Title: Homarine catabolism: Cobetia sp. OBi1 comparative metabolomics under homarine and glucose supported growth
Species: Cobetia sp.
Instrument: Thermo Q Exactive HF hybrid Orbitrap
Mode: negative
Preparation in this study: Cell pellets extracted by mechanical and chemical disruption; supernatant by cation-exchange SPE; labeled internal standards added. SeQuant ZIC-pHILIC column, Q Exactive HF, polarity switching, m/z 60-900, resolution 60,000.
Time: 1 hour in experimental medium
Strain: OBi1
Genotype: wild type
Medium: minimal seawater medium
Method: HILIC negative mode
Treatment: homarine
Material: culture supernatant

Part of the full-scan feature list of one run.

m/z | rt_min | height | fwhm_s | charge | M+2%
173.046 | 7.86 | 5.4e4 | 14 | - | -
187.062 | 7.86 | 5.3e4 | 29 | - | -
137.024 | 7.88 | 1.6e5 | 7 | - | -
227.013 | 7.88 | 5.4e4 | 13 | - | -
188.035 | 7.89 | 1.8e5 | 13 | - | -
124.991 | 7.89 | 1.3e5 | 10 | - | -
166.018 | 7.89 | 1.2e5 | 18 | - | -
203.489 | 7.89 | 1.1e5 | 14 | - | -
124.971 | 7.89 | 1.0e5 | 22 | - | -
199.098 | 7.89 | 8.7e4 | 13 | - | -
211.997 | 7.89 | 6.3e4 | 9 | - | -
126.019 | 7.89 | 5.5e4 | 9 | - | -
201.113 | 7.91 | 2.8e5 | 12 | - | -
189.983 | 7.91 | 2.6e5 | 12 | - | -
191.997 | 7.91 | 1.7e5 | 12 | - | -
152.002 | 7.91 | 1.4e5 | 14 | - | -
411.090 | 7.91 | 1.3e5 | 15 | - | -
206.101 | 7.91 | 1.3e5 | 11 | - | -
194.973 | 7.91 | 1.1e5 | 15 | - | -
144.029 | 7.91 | 1.1e5 | 10 | - | -
194.013 | 7.91 | 8.0e4 | 7 | - | -
424.935 | 7.91 | 7.8e4 | 12 | - | -
146.045 | 7.91 | 7.8e4 | 12 | - | -
259.029 | 7.91 | 6.9e4 | 11 | - | -
307.029 | 7.91 | 6.8e4 | 11 | - | -
178.001 | 7.91 | 6.4e4 | 10 | - | -
200.997 | 7.91 | 5.6e4 | 31 | - | -
203.999 | 7.91 | 5.4e4 | 13 | - | -
103.039 | 7.91 | 5.4e4 | 17 | - | -
296.941 | 7.91 | 5.2e4 | 42 | - | -
190.002 | 7.92 | 4.0e5 | 13 | - | -
254.013 | 7.92 | 1.8e5 | 15 | - | -
150.067 | 7.92 | 1.3e5 | 9 | - | -
272.024 | 7.92 | 9.0e4 | 13 | - | -
204.989 | 7.92 | 8.4e4 | 12 | - | -
222.008 | 7.92 | 8.0e4 | 17 | - | -
161.035 | 7.92 | 6.9e4 | 8 | - | -
183.052 | 7.92 | 6.5e4 | 8 | - | -
171.102 | 7.92 | 5.7e4 | 12 | - | -
145.051 | 7.94 | 3.2e5 | 5 | - | -
